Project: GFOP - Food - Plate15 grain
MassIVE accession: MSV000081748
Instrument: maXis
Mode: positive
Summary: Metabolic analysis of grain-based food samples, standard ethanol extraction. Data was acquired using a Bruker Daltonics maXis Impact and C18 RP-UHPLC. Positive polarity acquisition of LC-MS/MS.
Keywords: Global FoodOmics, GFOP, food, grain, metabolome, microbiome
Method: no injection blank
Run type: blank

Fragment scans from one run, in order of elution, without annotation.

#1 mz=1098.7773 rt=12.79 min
133.0878 ... 7
177.1132 ... 6
245.2308 ... 8
263.2332 ... 18
264.2363 ... 6
307.2637 ... 100
308.2648 ... 25
309.2757 ... 6
1007.6594 ... 10
1096.7930 ... 9

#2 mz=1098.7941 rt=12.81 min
133.0864 ... 9
245.2256 ... 9
263.2377 ... 21
307.2632 ... 100
308.2675 ... 21
309.2791 ... 13
1007.6467 ... 9
1096.7837 ... 8
1097.2826 ... 16
1098.7968 ... 64

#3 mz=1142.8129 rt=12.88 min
89.0598 ... 7
133.0878 ... 11
165.0931 ... 6
245.2260 ... 8
263.2380 ... 26
264.2408 ... 7
307.2628 ... 100
308.2672 ... 31
1140.8085 ... 8
1142.8147 ... 54

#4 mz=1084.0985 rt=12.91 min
133.0853 ... 6
239.1522 ... 7
245.2266 ... 11
263.2387 ... 19
307.2638 ... 100
308.2649 ... 18
309.2761 ... 4
865.6317 ... 5
1081.1047 ... 5
1084.0966 ... 40

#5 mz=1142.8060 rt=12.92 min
133.0867 ... 15
149.1323 ... 4
245.2290 ... 13
263.2358 ... 20
307.2630 ... 100
308.2654 ... 18
1095.6964 ... 8
1096.6996 ... 5
1140.7982 ... 5
1142.8141 ... 49

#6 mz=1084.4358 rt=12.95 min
147.1203 ... 5
245.2259 ... 12
263.2356 ... 15
264.2399 ... 7
307.2646 ... 100
308.2633 ... 18
309.2785 ... 6
912.5958 ... 6
1082.7346 ... 7
1084.4298 ... 52

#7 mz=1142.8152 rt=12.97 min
133.0862 ... 11
195.1166 ... 7
245.2268 ... 8
263.2363 ... 20
307.2628 ... 100
308.2672 ... 20
309.2720 ... 7
1095.6958 ... 7
1140.8123 ... 8
1142.8057 ... 61

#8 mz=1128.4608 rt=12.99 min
133.0872 ... 8
195.1215 ... 6
245.2290 ... 11
263.2383 ... 20
283.1812 ... 7
307.2631 ... 100
308.2693 ... 24
309.2768 ... 6
909.6652 ... 5
1128.4594 ... 47

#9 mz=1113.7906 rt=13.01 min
133.0862 ... 12
165.0923 ... 7
195.1196 ... 6
245.2283 ... 12
263.2358 ... 23
264.2378 ... 8
307.2634 ... 100
308.2675 ... 20
309.2797 ... 5
1113.7817 ... 65

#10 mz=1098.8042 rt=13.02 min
133.0874 ... 9
245.2281 ... 7
263.2372 ... 27
307.2647 ... 100
308.2674 ... 28
309.2759 ... 8
1007.6581 ... 7
1008.6523 ... 7
1097.2937 ... 8
1098.7881 ... 53

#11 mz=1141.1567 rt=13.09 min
133.0866 ... 8
245.2288 ... 10
263.2367 ... 17
307.2645 ... 100
308.2674 ... 27
1095.6951 ... 7
1136.7965 ... 6
1137.4670 ... 6
1137.8011 ... 7
1138.4521 ... 7

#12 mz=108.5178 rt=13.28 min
57.9387 ... 30
72.9390 ... 26
87.0071 ... 17
88.0051 ... 18
90.9478 ... 50
96.0111 ... 22
97.0103 ... 51
99.9474 ... 100
100.9469 ... 13
106.0167 ... 27

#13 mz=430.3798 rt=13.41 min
164.0823 ... 14
165.0917 ... 100
166.0937 ... 8
190.8683 ... 5
205.1193 ... 8
354.8112 ... 6
430.3763 ... 14
